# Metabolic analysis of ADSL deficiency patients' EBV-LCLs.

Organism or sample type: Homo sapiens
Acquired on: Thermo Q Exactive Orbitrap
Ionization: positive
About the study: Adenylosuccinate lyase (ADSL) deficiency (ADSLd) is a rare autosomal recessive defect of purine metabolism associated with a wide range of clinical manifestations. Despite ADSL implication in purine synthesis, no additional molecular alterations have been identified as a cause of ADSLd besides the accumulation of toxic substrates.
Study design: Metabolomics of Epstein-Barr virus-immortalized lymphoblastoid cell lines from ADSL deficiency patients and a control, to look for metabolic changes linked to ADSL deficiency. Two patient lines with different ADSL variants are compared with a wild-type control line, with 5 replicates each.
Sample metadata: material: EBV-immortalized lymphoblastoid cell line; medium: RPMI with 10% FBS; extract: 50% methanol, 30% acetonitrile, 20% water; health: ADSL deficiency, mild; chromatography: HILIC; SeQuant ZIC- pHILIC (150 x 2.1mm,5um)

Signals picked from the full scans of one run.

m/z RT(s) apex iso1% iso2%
234.918 169 3.9e5 - -
113.071 169 2.2e5 - -
266.139 169 1.1e5 - -
134.027 169 9.3e4 - -
264.082 169 7.5e4 - -
177.055 170 9.3e4 - -
283.103 170 7.8e4 - -
89.107 170 7.3e4 - -
164.092 171 6.2e5 - -
370.368 171 1.5e5 - -
176.038 172 1.9e5 - -
124.082 172 8.3e4 - -
372.384 172 8.3e4 - -
284.331 174 2.3e5 - -
232.170 174 9.3e4 - -
453.188 174 7.6e4 - -
274.910 175 1.6e5 - -
173.081 175 1.3e5 - -
182.082 175 9.1e4 - -
336.311 176 1.0e5 - -
453.398 176 7.5e4 - -
196.097 178 1.3e5 - -
233.152 178 1.3e5 - -
245.113 178 1.1e5 - -
85.027 178 8.3e4 - -
151.062 178 8.2e4 - -
232.164 179 1.2e5 - -
232.191 179 1.1e5 - -
236.149 179 9.9e4 - -
188.958 179 9.4e4 - -
90.055 180 1.7e5 - -
155.107 180 7.7e4 - -
182.118 180 7.2e4 - -
146.081 181 6.0e5 - -
100.112 181 4.1e5 - -
138.066 181 3.2e5 - -
98.984 181 3.0e5 - -
180.066 181 2.9e5 - -
128.071 181 2.6e5 - -
139.050 181 1.8e5 - -
159.077 181 9.9e4 - -
214.117 181 9.3e4 - -
256.300 181 8.1e4 - -
168.066 183 1.8e5 - -
74.060 183 8.6e4 - -
238.074 183 8.4e4 - -
115.123 184 1.3e5 - -
168.946 185 3.1e5 - -
342.337 186 1.3e5 - -
179.128 186 9.8e4 - -
132.066 188 4.5e5 - -
245.095 188 2.3e5 - -
174.076 188 1.7e5 - -
416.213 188 8.7e4 - -
199.181 188 7.8e4 - -
362.023 188 7.4e4 - -
156.066 189 2.7e5 - -
479.192 189 1.0e5 - -
137.046 189 8.4e4 - -
257.113 189 7.4e4 - -
127.050 190 1.7e5 - -
251.077 190 1.3e5 - -
187.058 190 1.0e5 - -
101.074 190 7.9e4 - -
171.076 191 2.8e5 - -
212.087 191 1.3e5 - -
256.059 191 1.2e5 - -
212.128 191 1.2e5 - -
206.102 191 9.2e4 - -
200.092 191 8.4e4 - -
123.079 191 8.1e4 - -
162.076 193 2.8e5 - -
162.113 193 8.6e4 - -
111.117 194 6.2e5 - -
330.008 194 4.1e5 - -
309.204 194 9.3e4 - -
105.110 194 8.2e4 - -
112.051 195 2.3e5 - -
258.108 195 1.8e5 - -
199.091 195 1.5e5 - -
178.107 195 1.1e5 - -
89.079 195 9.0e4 - -
105.954 195 8.6e4 - -
231.134 195 8.3e4 - -
358.050 196 1.2e5 - -
280.090 196 9.6e4 - -
194.129 196 8.3e4 - -
212.085 198 1.8e5 - -
315.158 198 1.5e5 - -
212.033 198 8.5e4 - -
432.068 198 7.8e4 - -
197.129 199 9.1e4 - -
258.170 200 1.8e5 - -
445.165 200 1.7e5 - -
430.071 200 9.7e4 - -
197.117 200 9.5e4 - -
540.447 200 8.5e4 - -
149.100 200 7.5e4 - -
141.066 201 7.8e5 - -
136.048 201 6.2e5 - -
239.089 201 9.6e4 - -
124.076 201 7.4e4 - -
114.055 203 3.8e5 - -
353.117 203 1.7e5 - -
120.066 203 1.1e5 - -
115.095 203 8.4e4 - -
211.133 203 7.6e4 - -
296.051 204 1.1e5 - -
318.900 204 8.9e4 - -
126.066 204 8.0e4 - -
296.918 205 1.3e5 - -
226.069 205 1.2e5 - -
96.044 205 1.1e5 - -
123.040 205 9.5e4 - -
237.196 205 7.5e4 - -
98.984 206 3.1e5 - -
159.065 206 8.7e4 - -
218.153 206 8.6e4 - -
179.107 206 7.7e4 - -
114.072 208 1.3e5 - -
218.110 208 8.3e4 - -
442.064 208 8.2e4 - -
325.154 209 3.4e5 - -
144.928 209 2.2e5 - -
352.198 209 1.7e5 - -
137.069 209 1.3e5 - -
182.081 209 9.0e4 - -
241.155 210 8.9e5 - -
115.063 210 6.2e5 - -
177.075 210 4.2e5 - -
115.087 210 2.7e5 - -
152.022 210 2.1e5 - -
249.107 210 2.0e5 - -
186.076 210 1.8e5 - -
372.186 210 1.3e5 - -
140.071 210 1.3e5 - -
440.067 210 9.5e4 - -
183.078 210 7.3e4 - -
203.103 211 2.0e5 - -
146.118 211 2.0e5 - -
155.093 211 1.4e5 - -
219.137 211 1.2e5 - -
279.131 211 1.1e5 - -
85.027 211 8.4e4 - -
570.457 213 7.4e4 - -
223.169 214 7.7e4 - -
256.154 214 7.7e4 - -
188.035 215 1.3e5 - -
235.129 215 1.3e5 - -
110.071 215 9.2e4 - -
158.118 216 4.9e5 - -
229.155 216 3.4e5 - -
262.144 216 7.2e4 - -
228.269 218 8.5e5 18 -
175.108 218 1.3e5 - -
147.113 218 1.0e5 - -
117.066 218 9.7e4 - -
158.096 218 9.7e4 - -
250.043 219 1.6e5 - -
118.065 219 1.5e5 - -
102.068 219 9.7e4 - -
145.061 219 8.8e4 - -
189.073 220 2.2e5 - -
159.076 220 1.0e5 - -
247.129 220 8.8e4 - -
211.144 220 7.3e4 - -
178.086 221 2.3e5 - -
242.158 221 1.2e5 - -
133.076 221 7.3e4 - -
103.054 223 3.2e5 - -
227.139 223 1.7e5 - -
210.050 223 1.7e5 - -
131.049 223 9.1e4 - -
159.113 223 7.3e4 - -
139.050 224 1.5e5 - -
242.284 224 1.5e5 - -
190.086 224 1.2e5 - -
144.081 224 1.2e5 - -
326.146 224 1.0e5 - -
200.201 224 9.2e4 - -
146.027 224 8.4e4 - -
239.106 225 7.9e5 - -
207.113 225 2.9e5 - -
149.060 225 9.5e4 - -
166.081 225 8.0e4 - -
611.184 225 7.6e4 - -
229.141 226 9.1e4 - -
134.081 226 8.0e4 - -
255.091 228 1.2e5 - -
258.991 228 9.9e4 - -
204.133 228 8.8e4 - -
194.129 228 7.7e4 - -
101.074 228 7.6e4 - -
120.066 229 7.7e4 - -
226.107 229 7.5e4 - -
217.070 229 7.5e4 - -
298.115 229 7.3e4 - -
261.121 230 7.2e5 - -
261.088 230 1.8e5 - -
228.084 230 9.6e4 - -
